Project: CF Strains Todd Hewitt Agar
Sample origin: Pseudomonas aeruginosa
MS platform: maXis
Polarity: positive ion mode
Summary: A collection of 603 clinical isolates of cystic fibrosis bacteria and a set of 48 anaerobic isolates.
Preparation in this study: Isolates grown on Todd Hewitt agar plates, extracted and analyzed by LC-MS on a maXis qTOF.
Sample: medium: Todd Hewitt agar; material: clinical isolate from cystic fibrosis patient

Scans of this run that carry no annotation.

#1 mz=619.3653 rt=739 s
Peak m/z;rel_int
619.3682;100
158.9631;22
573.3668;22
617.3986;14
90.9753;13
515.3181;12
340.8861;12
617.6852;12
243.9350;11
408.8663;11
488.1489;11
162.0483;11
176.0614;11
284.8094;11

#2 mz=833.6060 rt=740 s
Peak m/z;rel_int
833.6024;100
226.9519;38
831.5995;36
267.0873;25
447.8951;17
312.0460;17
355.0721;17
285.1115;16
397.2328;16
682.3271;16
150.9778;16
221.0978;16
417.0307;15
174.9695;15

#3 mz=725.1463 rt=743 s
Peak m/z;rel_int
226.9506;100
685.4282;90
229.1419;79
663.4595;53
684.4161;50
267.1759;48
451.1081;46
721.4605;45
429.2834;41
284.9023;41
357.1338;40
583.3798;39
651.1118;39
352.9016;38

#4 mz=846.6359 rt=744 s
Peak m/z;rel_int
846.6400;100
843.5979;37
844.5973;27
106.0731;19
216.9283;15
507.8470;15
299.0619;15
217.0820;14
219.0489;14
520.9402;14
580.3207;14
323.9639;14
842.6462;14
404.9060;13

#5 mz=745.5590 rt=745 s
Peak m/z;rel_int
745.5557;100
634.4269;10
216.9195;8
243.9341;7
701.4185;7
147.0564;7
633.4354;7
338.9692;5
556.8233;5
294.3391;5
375.2242;5
398.9071;5
240.0604;5
743.6245;5

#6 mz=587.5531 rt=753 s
Peak m/z;rel_int
587.5518;100
226.9528;18
216.9248;14
199.1317;13
354.8887;11
459.3348;11
146.8116;10
176.0701;10
120.9832;10
562.7628;9
584.4443;9
210.9150;9
314.0992;9
521.0014;9

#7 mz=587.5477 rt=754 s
Peak m/z;rel_int
587.5488;100
371.2302;19
585.4465;18
226.9687;17
384.3712;15
480.4284;15
221.8230;14
380.7629;14
381.1121;14
459.3360;14
209.0499;14
218.9367;13
265.0004;13
80.9509;12

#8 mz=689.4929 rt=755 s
Peak m/z;rel_int
689.4932;100
577.3713;23
578.3723;13
579.3798;11
465.2441;9
158.9636;8
218.9150;8
226.9495;8
670.4800;7
176.0654;6
686.4407;6
468.3159;6
282.3080;6
662.3870;6

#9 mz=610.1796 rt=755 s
Peak m/z;rel_int
355.0663;100
299.0616;72
356.0664;67
357.0657;62
285.0074;59
149.0436;41
418.9866;40
239.0932;39
221.0789;34
344.9807;32
300.0623;32
266.9994;29
167.0542;26
241.0881;23

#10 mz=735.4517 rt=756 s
Peak m/z;rel_int
735.4427;100
226.9504;23
176.0661;15
235.1351;13
128.0512;12
612.0343;12
699.4530;12
252.8886;12
87.0420;11
335.1901;11
625.4099;10
290.1374;10
487.3221;10
239.0532;9

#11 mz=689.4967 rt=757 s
Peak m/z;rel_int
689.4962;100
577.3654;42
241.0719;22
226.9465;17
162.0489;13
686.4280;13
685.5615;11
247.1721;11
687.6875;11
352.9083;10
158.9688;10
140.9050;10
460.2824;10
467.1933;9

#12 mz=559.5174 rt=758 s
Peak m/z;rel_int
559.5161;100
515.3169;35
557.4839;29
162.0496;28
216.9236;28
158.9637;25
557.4460;24
226.9474;19
450.0190;18
367.3108;17
420.4037;17
218.9171;15
173.9956;14
557.5323;14

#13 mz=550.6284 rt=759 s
Peak m/z;rel_int
550.6324;100
269.3260;15
213.0039;13
224.9881;12
176.0680;12
226.9514;12
268.2928;11
485.2961;11
90.9754;11
530.9569;11
548.6182;10
216.9257;10
344.9809;10
218.0558;10

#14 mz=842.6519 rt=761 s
Peak m/z;rel_int
842.6508;100
171.1081;13
279.1463;12
674.5538;12
336.1365;12
226.9552;12
477.3851;11
827.2280;11
175.0336;10
488.8945;10
302.0057;9
244.1538;9
259.1572;9
297.1062;9

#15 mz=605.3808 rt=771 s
Peak m/z;rel_int
537.3917;100
603.4122;43
538.3991;23
429.0680;12
538.4612;12
229.1509;12
327.3002;11
341.2087;11
299.2155;10
475.3300;10
605.3813;10
143.0127;10
227.1990;10
601.3862;10

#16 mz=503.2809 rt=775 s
Peak m/z;rel_int
503.2812;100
457.2763;36
501.3701;20
137.1334;16
154.0515;15
341.1941;15
296.9674;15
315.2463;15
176.0664;14
184.8991;13
226.9594;13
173.0211;13
358.1403;13
416.2597;13

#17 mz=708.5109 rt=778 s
Peak m/z;rel_int
607.3914;100
551.3266;86
663.4509;83
664.4511;48
495.2682;45
608.3921;44
322.1724;28
608.4650;23
496.2669;19
304.1556;18
216.9227;18
439.1968;16
195.0585;14
184.9047;13

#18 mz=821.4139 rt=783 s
Peak m/z;rel_int
685.4370;100
686.4388;32
687.4418;23
158.0952;7
162.1223;6
156.1291;6
160.0760;6
133.0925;6
156.1465;6
235.1550;6
537.4108;6
158.1526;6
243.9536;6
703.3749;6

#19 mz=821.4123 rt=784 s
Peak m/z;rel_int
685.4359;100
686.4388;45
687.4441;14
200.1141;7
712.0752;6
218.9167;6
296.0171;6
539.3450;6
157.0771;6
498.9315;6
158.1303;5
760.8380;5
251.1296;5
653.0927;5

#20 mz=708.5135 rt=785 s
Peak m/z;rel_int
607.3922;100
551.3301;91
663.4546;76
495.2664;55
608.3945;54
664.4570;36
552.3356;23
496.2705;22
665.4598;10
439.2035;9
609.4031;9
708.5044;5
553.3416;5
497.2743;4

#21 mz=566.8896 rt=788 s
Peak m/z;rel_int
226.9516;100
158.9639;27
282.2756;21
362.9735;15
294.9372;14
228.9551;14
511.0241;14
564.3763;12
85.1025;12
227.9552;12
229.0044;12
90.9772;12
152.0674;11
243.9453;11

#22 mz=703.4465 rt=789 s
Peak m/z;rel_int
226.9504;100
607.3902;58
495.2644;47
551.3288;47
663.4497;45
158.9636;21
294.9348;20
701.4158;18
362.9296;16
200.9461;16
181.0786;14
350.1651;12
439.1845;12
214.1572;12

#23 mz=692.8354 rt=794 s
Peak m/z;rel_int
226.9503;100
216.9209;51
90.9751;35
549.4958;21
550.4965;19
158.9598;19
218.9191;18
353.9211;17
551.4978;16
352.9470;16
431.1137;15
552.5165;15
430.9083;15
319.2232;14
